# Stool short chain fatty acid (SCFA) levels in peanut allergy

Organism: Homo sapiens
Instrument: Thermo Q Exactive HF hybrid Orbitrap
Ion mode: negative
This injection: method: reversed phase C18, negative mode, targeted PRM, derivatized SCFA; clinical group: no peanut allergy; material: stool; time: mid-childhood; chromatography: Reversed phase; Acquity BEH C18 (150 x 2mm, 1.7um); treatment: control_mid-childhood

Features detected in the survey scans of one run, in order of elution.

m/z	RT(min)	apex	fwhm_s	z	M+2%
161.913	9.98	6.4e3	1	-	-
353.093	9.99	2.5e4	3	-	-
251.015	9.99	9.7e3	44	-	-
174.998	9.99	8.2e3	3	-	-
305.003	9.99	7.6e3	7	-	-
286.993	9.99	6.7e3	3	-	-
257.919	9.99	6.4e3	2	-	-
240.127	9.99	6.2e3	2	-	-
344.996	9.99	6.1e3	2	-	-
186.999	9.99	6.0e3	2	-	-
365.141	9.99	7.3e3	6	-	-
174.915	9.99	6.8e3	2	-	-
209.919	9.99	6.1e3	3	-	-
298.888	10.00	7.5e3	2	-	-
435.028	10.00	7.0e3	10	-	-
429.001	10.00	6.8e3	7	-	-
294.986	10.00	6.6e3	2	-	-
242.875	10.00	6.6e3	4	-	-
345.019	10.00	6.3e3	2	-	-
375.009	10.00	6.2e3	3	-	-
287.906	10.00	6.1e3	4	-	-
230.900	10.00	6.1e3	3	-	-
184.895	10.00	5.7e3	3	-	-
298.157	10.00	2.7e4	52	-	-
215.014	10.00	8.1e3	4	-	-
282.954	10.00	7.7e3	11	-	-
153.868	10.00	6.1e3	2	-	-
383.052	10.01	8.6e3	39	-	-
398.991	10.01	7.4e3	4	-	-
191.020	10.01	7.1e3	1	-	-
227.967	10.01	6.2e3	1	-	-
247.020	10.01	9.9e3	28	-	-
302.992	10.01	8.6e3	6	-	-
170.987	10.01	8.2e3	2	-	-
251.093	10.01	8.2e3	10	-	-
234.934	10.01	6.7e3	3	-	-
251.051	10.01	6.6e3	3	-	-
322.887	10.01	5.9e3	2	-	-
289.008	10.02	6.5e3	2	-	-
461.008	10.02	6.2e3	4	-	-
322.998	10.02	2.6e4	11	-	-
409.051	10.02	7.1e3	3	-	-
293.023	10.02	6.4e3	2	-	-
171.066	10.02	6.3e3	2	-	-
164.928	10.03	9.5e3	6	-	-
224.921	10.03	7.4e3	12	-	-
208.036	10.03	6.8e3	2	-	-
248.080	10.03	6.8e3	3	-	-
192.945	10.03	9.4e3	11	-	-
311.834	10.03	7.2e3	4	-	-
349.030	10.03	7.2e3	1	-	-
285.127	10.03	8.2e3	5	-	-
187.018	10.03	7.6e3	2	-	-
245.005	10.03	7.5e3	2	-	-
230.909	10.04	8.5e3	20	-	-
235.004	10.04	6.9e3	2	-	-
219.045	10.04	6.8e3	6	-	-
434.992	10.04	6.4e3	3	-	-
199.002	10.04	6.1e3	3	-	-
212.998	10.04	8.0e3	24	-	-
342.984	10.04	7.5e3	7	-	-
242.990	10.04	6.8e3	3	-	-
222.911	10.04	6.1e3	2	-	-
256.102	10.05	9.4e3	5	-	-
316.987	10.05	8.0e3	18	-	-
174.998	10.05	7.6e3	3	-	-
174.914	10.05	6.5e3	2	-	-
313.032	10.05	7.5e3	8	-	-
239.015	10.05	6.9e3	2	-	-
261.001	10.05	6.0e3	2	-	-
327.006	10.05	5.9e3	7	-	-
362.942	10.06	6.9e3	2	-	-
445.013	10.06	6.8e3	9	-	-
347.014	10.06	7.4e3	2	-	-
230.988	10.06	7.3e3	6	-	-
243.947	10.06	7.2e3	12	-	-
477.039	10.06	7.1e3	4	-	-
180.899	10.06	7.1e3	3	-	-
203.844	10.06	7.0e3	3	-	-
397.011	10.06	6.4e3	1	-	-
235.990	10.07	1.4e4	8	-	-
377.025	10.07	6.6e3	3	-	-
330.085	10.07	2.5e4	3	-	-
265.996	10.07	2.1e4	10	-	-
341.096	10.07	1.9e4	3	-	-
165.043	10.07	2.4e4	3	-	-
187.942	10.07	8.4e3	14	-	-
256.939	10.07	7.1e3	9	-	-
191.019	10.07	6.7e3	2	-	-
302.900	10.08	9.8e3	33	-	-
449.024	10.08	9.7e3	11	-	-
330.900	10.08	9.3e3	28	-	-
197.003	10.08	8.5e3	5	-	-
251.032	10.08	8.4e3	42	-	-
366.984	10.08	8.3e3	8	-	-
174.926	10.08	6.5e3	3	-	-
374.015	10.08	6.4e3	4	-	-
468.994	10.08	5.9e3	2	-	-
227.042	10.08	2.0e4	3	-	-
272.899	10.08	7.3e3	11	-	-
153.868	10.08	6.9e3	1	-	-
184.895	10.08	6.4e3	4	-	-
338.192	10.09	1.3e4	2	-	-
228.964	10.09	7.9e3	3	-	-
362.971	10.09	6.8e3	4	-	-
404.981	10.09	6.6e3	4	-	-
453.019	10.09	6.5e3	8	-	-
224.996	10.09	6.2e3	3	-	-
314.875	10.09	6.1e3	8	-	-
185.027	10.09	7.3e3	6	-	-
427.022	10.10	7.9e3	7	-	-
174.998	10.10	7.8e3	7	-	-
242.875	10.10	7.6e3	6	-	-
475.023	10.10	7.2e3	4	-	-
174.915	10.10	6.8e3	4	-	-
264.057	10.10	3.0e4	3	-	-
212.998	10.10	1.0e4	8	-	-
169.086	10.10	7.8e3	7	-	-
289.029	10.10	7.0e3	3	-	-
217.854	10.10	6.6e3	4	-	-
295.022	10.11	9.4e3	59	-	-
302.989	10.11	7.2e3	1	-	-
461.008	10.11	5.8e3	2	-	-
236.999	10.12	8.9e3	32	-	-
248.080	10.12	8.9e3	4	-	-
415.058	10.12	8.2e3	4	-	-
328.987	10.12	7.6e3	6	-	-
230.900	10.12	7.4e3	4	-	-
377.045	10.12	7.1e3	7	-	-
466.998	10.12	7.1e3	10	-	-
298.888	10.12	6.7e3	2	-	-
219.045	10.12	6.6e3	3	-	-
203.844	10.12	5.9e3	2	-	-
423.288	10.12	1.2e4	2	-	-
220.984	10.12	1.2e4	15	-	-
154.928	10.12	6.6e3	4	-	-
229.145	10.12	2.4e4	4	-	-
285.001	10.12	9.9e3	62	-	-
166.926	10.12	8.5e3	5	-	-
251.051	10.12	7.3e3	3	-	-
279.027	10.12	6.0e3	3	-	-
219.845	10.12	5.9e3	2	-	-
437.008	10.12	5.8e3	2	-	-
420.993	10.13	7.9e3	2	-	-
250.145	10.13	6.4e3	5	-	-
165.055	10.13	1.1e4	11	-	-
247.924	10.13	7.6e3	4	-	-
184.889	10.13	7.3e3	5	-	-
257.026	10.14	7.5e3	19	-	-
161.913	10.14	6.6e3	9	-	-
275.013	10.14	6.4e3	4	-	-
239.015	10.14	7.5e3	15	-	-
375.879	10.14	6.5e3	2	-	-
293.023	10.14	6.5e3	3	-	-
326.017	10.15	8.2e3	8	-	-
388.987	10.15	7.8e3	4	-	-
302.900	10.15	7.5e3	18	-	-
291.028	10.15	7.2e3	10	-	-
409.031	10.15	6.8e3	5	-	-
234.158	10.15	6.5e3	2	-	-
297.129	10.15	9.9e3	5	-	-
301.058	10.15	9.8e3	3	-	-
411.011	10.15	8.7e3	10	-	-
154.918	10.15	6.8e3	2	-	-
322.994	10.15	6.3e3	4	-	-
377.025	10.15	5.9e3	2	-	-
424.012	10.15	5.9e3	3	-	-
235.991	10.16	1.4e4	3	-	-
477.039	10.16	7.1e3	2	-	-
209.919	10.16	6.8e3	6	-	-
467.015	10.16	6.3e3	2	-	-
356.831	10.16	6.0e3	3	-	-
409.051	10.16	5.8e3	2	-	-
292.987	10.16	2.2e4	35	-	-
302.987	10.16	8.8e3	6	-	-
461.008	10.16	7.3e3	2	-	-
352.989	10.16	6.5e3	5	-	-
217.854	10.16	6.1e3	6	-	-
254.990	10.16	8.3e3	7	-	-
312.990	10.17	8.4e3	4	-	-
392.005	10.17	7.6e3	1	-	-
367.024	10.17	6.6e3	2	-	-
173.023	10.17	8.8e3	2	-	-
393.020	10.17	8.0e3	9	-	-
187.018	10.17	6.6e3	4	-	-
236.979	10.17	6.2e3	5	-	-
305.003	10.18	8.5e3	7	-	-
221.903	10.18	8.0e3	10	-	-
203.014	10.18	7.1e3	16	-	-
208.073	10.18	7.1e3	4	-	-
174.915	10.18	6.5e3	1	-	-
299.149	10.18	6.5e3	3	-	-
423.288	10.18	1.2e4	2	-	-
321.039	10.18	6.8e3	2	-	-
415.058	10.18	6.5e3	1	-	-
271.038	10.18	6.4e3	2	-	-
349.030	10.18	6.2e3	4	-	-
443.017	10.19	9.3e3	31	-	-
208.984	10.19	8.9e3	8	-	-
379.004	10.19	6.4e3	1	-	-
